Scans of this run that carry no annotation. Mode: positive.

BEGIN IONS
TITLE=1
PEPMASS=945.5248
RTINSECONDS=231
89.0574 1
123.0432 1
133.0853 2
137.0613 1
142.0875 1
167.0672 1
208.0849 1
215.1277 1
225.0801 1
327.1040 1
341.0944 1
343.1213 1
356.1869 1
418.0928 1
457.1126 1
487.2577 1
507.2063 1
517.1878 1
535.3368 1
538.2656 1
563.2751 1
662.7510 1
663.1982 1
665.2147 1
747.2897 1
757.4324 1
758.4037 1
924.3178 1
925.5461 1
941.5188 2
941.5770 4
942.5748 2
943.4622 1
943.5206 1
943.5902 1
945.5229 100
END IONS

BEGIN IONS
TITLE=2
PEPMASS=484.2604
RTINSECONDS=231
79.0557 4
85.0654 5
89.0606 19
121.0778 20
124.0805 6
133.0856 24
135.0802 5
143.1081 4
145.0952 8
171.0987 11
177.0641 4
177.1117 11
183.0640 5
184.0719 4
189.1091 6
189.1287 5
195.0919 4
197.1121 4
215.1291 48
216.1335 6
229.1435 12
259.1536 4
283.1739 6
303.1825 5
347.2141 5
371.2234 4
391.2313 7
464.2646 8
464.7457 6
464.7837 5
481.2468 49
481.7467 19
482.2487 9
482.3093 6
482.7470 5
484.2562 100
END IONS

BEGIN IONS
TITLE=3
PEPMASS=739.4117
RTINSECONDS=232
133.0904 2
135.1121 1
167.0693 2
184.0765 3
193.0929 2
220.0951 2
229.1472 1
240.0419 2
240.0935 2
251.0241 2
273.1772 2
321.1275 2
332.1242 2
340.1421 2
340.1719 2
351.1818 2
356.2054 2
375.0667 2
390.1401 2
399.2361 4
412.1003 2
447.0985 2
465.2239 2
483.6693 2
518.3343 2
551.3079 2
574.2500 2
578.2466 2
607.3334 2
736.3665 4
736.3960 4
737.2224 2
737.3890 6
737.4279 6
737.6788 2
739.4063 100
END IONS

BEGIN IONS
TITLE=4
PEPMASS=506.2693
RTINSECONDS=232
83.0549 4
83.0894 7
89.0598 19
133.0845 15
166.0920 5
167.0683 4
177.1154 5
181.0435 5
183.0764 4
185.1165 4
197.1178 5
199.1348 4
215.1279 18
237.0466 4
251.0772 5
251.1264 4
253.1705 4
279.1419 4
365.1614 6
391.2235 5
410.2341 4
418.2162 10
418.7121 5
420.2344 5
463.2631 6
465.1095 4
486.2702 15
486.7807 7
491.2216 4
495.7791 5
503.2122 6
503.2779 93
503.7685 11
504.2840 31
504.3377 4
506.2697 100
END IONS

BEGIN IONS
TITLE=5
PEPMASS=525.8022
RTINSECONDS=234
83.0858 22
89.0623 31
99.0594 20
123.0425 17
125.0977 26
133.0878 58
153.0982 14
187.1140 14
189.1155 19
199.1391 22
215.1292 100
216.1354 25
251.0780 16
259.1570 13
283.1007 16
283.1470 13
295.1601 15
303.1777 23
321.2033 13
339.1946 16
347.2084 19
352.6997 15
365.1398 14
376.2093 27
391.2243 15
393.2001 15
412.6902 16
431.7263 17
497.2950 14
505.3457 14
508.2894 96
508.7903 31
509.2908 15
517.2902 19
523.2838 67
524.2646 23
END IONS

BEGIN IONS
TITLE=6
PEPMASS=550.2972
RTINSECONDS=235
89.0605 5
101.0633 3
109.0985 3
133.0838 4
171.1030 3
177.1125 3
178.1153 2
189.1128 6
197.1228 3
207.0556 3
215.1266 16
219.0580 3
250.1182 3
273.1553 3
279.1633 2
281.1013 3
305.1585 2
333.1225 3
337.1871 4
343.1761 3
362.1732 3
365.1837 2
409.2175 3
442.2621 4
454.2620 3
462.2435 6
486.2786 3
493.3159 3
530.3039 15
530.8046 9
531.2949 6
539.3071 3
547.2988 43
547.7904 4
548.2917 18
550.2980 100
END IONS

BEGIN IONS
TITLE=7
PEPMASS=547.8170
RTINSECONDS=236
89.0620 14
97.1060 7
107.0881 7
121.0760 13
133.0848 39
151.0376 9
161.0638 7
175.0748 7
177.1099 8
184.0690 15
189.0405 7
199.1337 18
203.0947 8
206.1295 7
215.1283 100
216.1317 7
232.0822 8
259.1551 10
283.1772 11
299.1448 7
303.1805 20
310.1606 7
369.1381 8
435.2535 7
454.2567 7
454.7496 9
519.3118 8
530.2990 32
530.8058 30
531.2924 9
535.3210 9
539.3025 11
545.2736 14
545.3088 16
545.3458 8
546.2767 7
END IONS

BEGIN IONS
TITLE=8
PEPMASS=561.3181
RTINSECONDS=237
89.0597 39
97.0993 21
125.0891 14
131.0839 9
133.0847 27
134.0901 13
171.0983 13
177.1103 13
184.0880 8
185.1328 9
189.1113 9
199.0972 11
215.0646 8
215.1279 100
216.1264 11
221.1363 15
261.1342 11
265.1589 8
267.1606 9
295.1623 8
303.1720 12
323.6755 9
329.1058 10
442.2505 9
464.2664 9
541.3284 11
544.2793 8
547.2961 8
552.3066 10
552.8177 23
553.3174 19
558.2739 18
558.3170 11
558.7805 12
559.2798 22
559.3196 18
END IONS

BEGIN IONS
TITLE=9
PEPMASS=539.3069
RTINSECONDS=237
87.0425 7
89.0583 16
111.0805 6
121.0707 6
125.0928 7
133.0846 11
143.1048 8
167.0654 9
179.1041 5
195.1033 6
199.1361 10
200.1347 9
215.1276 44
229.1393 8
253.1405 9
303.1844 8
315.2339 6
331.2099 5
354.2066 6
376.2096 5
405.2030 6
455.8183 6
484.0678 5
486.7664 5
508.7792 6
519.3169 6
530.2948 19
530.8063 15
531.2935 8
535.7843 7
536.2781 8
536.3160 7
536.3589 8
536.7783 10
537.2275 6
537.3360 100
END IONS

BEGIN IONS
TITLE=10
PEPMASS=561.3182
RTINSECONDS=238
89.0607 19
91.0517 9
121.0728 11
133.0861 22
143.1097 8
171.0986 7
177.1151 11
184.0710 8
189.1099 14
201.1434 9
215.1282 100
216.1302 9
217.1518 11
223.1290 8
229.1210 12
259.1571 11
307.1989 9
319.2236 9
354.2101 11
418.7017 8
442.2502 12
442.7486 11
467.2347 9
486.2692 11
499.1765 8
523.3550 15
525.2782 8
537.2874 12
544.8083 9
552.3151 25
552.8114 27
553.2995 8
556.2758 10
558.2885 20
558.7728 10
559.2967 27
END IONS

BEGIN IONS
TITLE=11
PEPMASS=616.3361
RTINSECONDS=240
89.0617 8
121.0789 3
133.0844 5
177.1123 6
189.1079 3
197.1167 4
199.1307 3
204.9747 3
215.1274 33
216.1335 4
228.9758 4
245.9381 4
247.9324 5
269.9318 4
277.0851 3
299.1474 4
303.1713 3
309.1870 3
311.9510 4
333.1725 4
353.2432 3
391.9806 3
393.9711 3
475.9823 4
478.0016 5
540.0044 6
563.3337 4
596.3377 5
596.8394 12
599.3721 3
606.3389 3
613.2094 4
613.3256 16
613.8272 10
614.3525 10
616.3347 100
END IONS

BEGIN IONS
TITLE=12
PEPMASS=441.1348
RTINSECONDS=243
83.0871 15
108.0470 10
130.0175 26
132.0124 14
133.0599 9
139.1100 27
143.1077 9
149.0957 15
155.1097 15
156.0098 47
169.0884 11
184.0744 9
191.9703 9
199.1309 20
209.9849 9
225.0987 14
236.1237 11
241.1591 10
251.1657 14
267.2193 11
268.1200 31
270.1153 13
271.1198 11
276.1506 10
285.0200 61
287.0171 15
302.1024 10
320.1771 11
361.1036 9
405.2593 11
423.1271 100
423.2305 12
424.1330 31
425.1205 37
439.2332 35
441.1300 48
END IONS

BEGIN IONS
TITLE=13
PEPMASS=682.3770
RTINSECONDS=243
98.0656 6
123.0405 6
133.0854 16
137.0764 6
145.0751 7
177.1160 7
184.0747 7
193.9922 6
197.1150 11
199.1312 13
213.1151 12
215.1292 14
245.0679 12
349.1962 10
353.2311 24
354.2230 10
385.1314 7
399.1988 17
426.2368 6
453.2775 6
475.2498 7
495.2220 6
507.2775 10
519.3103 6
624.3391 6
626.3730 8
647.4049 6
662.3641 9
662.8821 13
669.4080 9
671.3771 8
679.3900 100
679.8896 12
680.3914 45
680.8702 9
682.3689 73
END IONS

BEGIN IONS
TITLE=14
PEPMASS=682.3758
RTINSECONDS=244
87.0473 5
89.0609 5
89.0683 7
133.0850 9
155.1069 6
199.1339 6
215.1270 23
259.1535 6
263.0980 6
279.1149 5
291.0984 5
303.1837 6
317.1790 5
323.1516 5
345.1615 6
347.1776 5
349.1781 7
351.2139 5
353.2344 10
373.1884 7
377.1948 5
429.1955 6
481.2611 9
525.7662 5
550.2456 6
634.8589 6
638.8289 5
662.3818 6
671.3903 5
673.3977 6
679.3927 100
679.8643 17
679.8978 11
680.2956 6
680.3886 55
682.3761 85
END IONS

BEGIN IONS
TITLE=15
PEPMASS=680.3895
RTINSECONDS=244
86.0956 18
87.0444 34
99.0457 19
133.0891 20
137.0584 19
161.0926 18
187.1114 17
199.1377 24
211.0632 26
215.1265 38
216.1320 39
231.1358 16
263.0830 17
269.0747 18
291.1688 18
293.1881 20
296.1783 23
303.1092 17
303.1787 35
314.1417 18
337.0790 20
349.1653 26
353.2270 55
415.2323 19
436.2366 20
449.2225 17
514.1530 32
549.2770 18
561.3009 18
621.3659 21
659.3132 18
659.8904 31
677.3267 37
677.3668 50
678.3045 25
680.3984 100
END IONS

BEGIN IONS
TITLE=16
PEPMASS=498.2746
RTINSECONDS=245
89.0586 14
99.0428 10
119.0466 9
127.0725 14
133.0834 16
163.1156 9
165.0874 10
173.1217 9
177.0953 8
177.1102 11
182.1190 8
191.1038 13
196.0917 13
199.1323 33
233.1083 9
265.1440 9
269.1447 10
273.1519 12
275.2023 14
307.0636 9
360.1880 8
388.0901 9
442.2981 8
461.2859 20
461.3275 25
464.2492 11
471.2431 8
482.3069 10
495.2054 10
495.2602 43
495.3288 20
495.7641 18
496.2810 15
496.3364 16
496.7671 13
498.2740 100
END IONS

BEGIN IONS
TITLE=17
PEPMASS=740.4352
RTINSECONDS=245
167.0746 6
184.0729 100
185.0779 8
191.1382 6
209.0804 8
226.0626 6
238.0678 7
243.1491 6
263.1332 6
271.1310 6
285.1611 7
307.1128 7
310.0946 6
321.1064 6
335.2143 6
345.1419 7
369.1996 12
399.7164 7
416.1715 7
421.2701 9
422.6663 6
446.1148 6
485.1141 6
583.3176 6
622.3376 13
633.2290 6
705.3912 8
722.4075 7
723.4310 12
724.4291 8
735.7858 6
737.3284 6
737.4099 15
738.4227 13
738.4586 11
740.4399 53
END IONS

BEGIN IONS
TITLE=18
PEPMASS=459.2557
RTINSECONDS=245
81.0706 3
99.0477 4
99.0874 4
153.0595 4
163.1196 4
165.0902 4
166.0992 3
177.0923 3
181.0910 4
185.1204 4
189.1133 6
199.1511 3
207.1212 4
222.1158 3
227.1266 5
234.1197 4
266.1469 3
268.1562 4
285.0197 5
288.1639 3
289.1860 6
340.0737 4
351.1979 3
372.1599 3
387.2074 6
405.2237 4
423.2265 5
425.2551 3
426.1604 4
439.2728 5
441.1967 4
441.2827 4
443.2613 5
456.2677 3
457.2594 11
459.2555 100
END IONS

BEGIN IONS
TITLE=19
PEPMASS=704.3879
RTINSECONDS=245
99.0445 9
155.1024 9
177.1091 12
184.0697 16
195.1211 9
209.0927 11
215.1251 34
216.1286 19
235.0805 10
239.1080 12
251.0819 10
253.1463 10
259.1619 12
308.1574 10
325.2079 11
332.1610 9
345.8367 9
384.2189 9
397.2192 11
409.2127 13
421.2653 9
422.2227 9
423.1410 9
437.2536 10
467.2513 9
574.3225 9
613.3333 9
625.4556 10
683.3990 10
687.3047 9
701.3345 11
701.3897 28
701.8788 16
702.3397 9
702.4118 30
704.3890 100
END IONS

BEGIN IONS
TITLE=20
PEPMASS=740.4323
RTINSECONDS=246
86.0980 8
171.0668 4
173.1260 4
184.0740 100
185.0738 8
209.0853 5
247.1668 5
251.1618 4
276.0997 5
298.6943 5
355.1285 4
373.1915 4
375.1728 4
383.1583 5
387.1990 5
415.2161 5
457.2430 4
515.1025 4
518.2742 5
536.8127 4
537.2388 4
607.2581 4
622.3508 5
661.6530 4
686.4147 4
690.3374 4
720.4040 4
722.4222 7
723.4131 6
734.2252 4
734.8540 4
736.8771 4
737.3821 11
737.4370 15
738.4203 9
740.4374 79
END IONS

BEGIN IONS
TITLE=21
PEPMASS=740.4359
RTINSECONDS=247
129.0531 3
184.0738 100
185.0789 4
195.0599 4
207.0628 3
223.0802 3
252.0799 4
277.0972 4
279.0256 3
335.2173 4
381.1938 4
382.2001 3
397.0164 3
397.2838 3
401.7171 4
417.2240 3
419.2312 3
426.1423 4
433.2266 4
455.2254 4
511.2662 3
517.2685 3
537.3073 3
599.7812 3
626.3493 3
691.3469 4
715.4522 3
719.2969 4
722.4213 3
723.4236 3
723.8969 3
737.3466 6
737.3948 7
738.3848 5
738.4242 6
740.4286 28
END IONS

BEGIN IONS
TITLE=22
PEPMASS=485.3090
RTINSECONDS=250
97.0129 2
99.0426 2
99.0806 2
125.0980 2
151.0360 2
155.1076 3
165.0898 2
181.1217 2
189.1128 2
195.1031 2
208.1063 3
219.1014 2
228.1112 3
233.0378 2
241.1397 2
245.0673 3
263.0821 3
271.2126 2
287.0214 2
292.1635 2
309.1700 2
351.2579 2
369.1868 2
382.2177 2
429.3133 2
451.2309 2
454.2110 2
460.1867 2
465.2395 2
471.2408 2
482.2338 2
483.2080 2
483.2561 11
483.2862 9
483.3573 2
485.3094 100
END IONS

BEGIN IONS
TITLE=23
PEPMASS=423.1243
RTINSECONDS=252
108.0471 21
127.0748 17
132.0147 20
139.1113 100
143.0991 24
149.0155 14
156.0111 48
156.0782 15
163.0695 14
190.1176 13
205.0901 19
215.1244 22
228.0712 17
239.1056 14
245.0703 37
245.1915 20
268.1255 20
281.1168 17
285.0172 78
286.0251 17
287.0218 29
304.1535 24
344.1580 16
363.2061 18
378.6969 15
387.2072 17
391.2313 15
404.2417 14
405.2036 16
405.2581 15
414.8617 17
420.2444 15
420.7394 15
421.2303 23
421.2675 23
423.1256 49
END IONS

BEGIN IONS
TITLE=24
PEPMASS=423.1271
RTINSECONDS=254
111.1195 12
121.0682 14
139.1133 47
145.0963 18
151.1073 19
156.0187 18
157.0983 12
167.0744 15
167.1060 20
168.0466 12
169.0515 12
175.0393 12
177.1264 14
189.1243 24
191.0988 16
191.1401 12
203.0596 12
214.1131 22
223.0996 14
243.1650 14
251.0756 17
267.1197 13
285.0184 100
286.0306 31
287.0175 40
294.2295 12
356.1806 14
387.2338 17
389.2373 13
389.2695 13
405.2467 15
420.2396 19
420.7171 12
421.1918 18
421.2201 35
421.2604 49
END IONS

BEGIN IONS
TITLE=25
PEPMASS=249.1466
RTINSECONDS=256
93.0655 8
99.0873 6
113.0612 7
115.1111 6
119.0797 4
121.0669 5
141.0625 6
159.1159 7
161.0924 4
173.1465 5
179.0564 7
179.1083 5
189.0701 4
191.0244 5
191.1250 9
193.1014 6
208.1517 5
247.0935 10
249.1451 100
END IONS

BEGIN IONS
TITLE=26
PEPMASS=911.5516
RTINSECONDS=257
125.0964 6
177.0564 4
183.0582 5
214.0831 3
282.1062 4
307.0931 4
404.2281 3
405.4050 4
421.1223 7
449.2488 5
474.7152 3
477.2457 3
511.2413 3
527.2285 4
569.2887 4
569.3588 4
587.2866 4
591.3271 4
651.2194 5
651.3678 3
655.2543 4
658.8399 4
687.1051 4
729.3621 3
753.4367 4
865.7021 4
893.4301 3
906.9836 3
907.5122 3
907.6188 3
908.4174 4
908.4540 4
908.5013 3
909.4662 7
909.5283 11
911.5539 100
END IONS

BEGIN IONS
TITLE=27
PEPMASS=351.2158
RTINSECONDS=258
105.0725 3
111.0830 10
117.0686 3
125.0299 5
139.1108 3
149.0936 4
151.0906 3
157.1198 5
159.1215 3
175.0748 3
176.0721 5
177.0557 3
183.1568 5
189.0436 3
190.1030 5
191.1005 4
193.1237 3
195.1066 5
203.0659 4
209.0800 4
217.0759 6
221.1676 3
227.0640 6
233.0429 4
247.0863 3
268.9515 4
291.1776 4
299.2049 4
303.0860 3
314.1718 4
321.1179 3
331.1468 3
349.1557 3
349.2025 20
349.7021 4
351.2136 100
END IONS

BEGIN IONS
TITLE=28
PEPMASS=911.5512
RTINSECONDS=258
123.0713 5
151.0728 3
164.0826 4
167.1368 3
203.1159 4
207.0738 4
215.0745 3
216.0652 4
227.0681 8
279.0761 3
322.1482 6
327.1570 4
339.2449 4
363.2053 4
366.1698 3
381.1175 4
391.2002 5
395.2585 3
448.7164 4
500.2685 4
505.2602 4
505.3308 4
519.2621 4
521.3287 3
566.2791 4
581.2534 4
581.3066 4
619.2061 5
653.3539 4
753.4637 4
907.4962 8
908.5487 4
909.4538 6
909.5042 8
909.5573 14
911.5559 100
END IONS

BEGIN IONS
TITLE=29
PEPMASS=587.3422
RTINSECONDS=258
89.0608 9
121.0752 11
166.0914 10
177.1134 11
199.1382 10
207.1459 9
223.1166 7
227.1240 8
272.1022 7
291.1989 8
311.2555 7
344.2221 7
352.6655 7
353.1769 7
357.1737 9
365.1691 8
379.1804 8
399.2249 10
435.2446 8
469.2516 10
509.8022 7
537.3455 7
550.3156 9
567.3198 11
568.3712 7
569.3304 10
570.3368 7
575.8244 7
576.3341 7
580.8516 8
583.8362 9
584.3110 17
584.8030 9
584.8896 8
585.3214 54
587.3342 100
END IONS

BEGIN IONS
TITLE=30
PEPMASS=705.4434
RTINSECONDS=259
89.0579 3
149.0550 3
184.0733 3
215.1262 4
269.1322 4
285.0797 3
321.1306 4
329.1400 3
337.1324 3
340.0943 3
344.1843 3
351.2147 5
363.1253 3
375.1698 3
391.1879 3
400.1922 4
407.2078 4
566.9754 3
589.3299 3
605.3370 4
623.3665 3
627.4036 5
633.3630 3
647.3869 5
684.4797 3
685.3911 4
691.4145 4
701.3815 5
701.9483 4
702.3437 4
702.3818 6
702.5365 3
703.3910 13
703.4847 6
703.8794 5
705.4388 100
END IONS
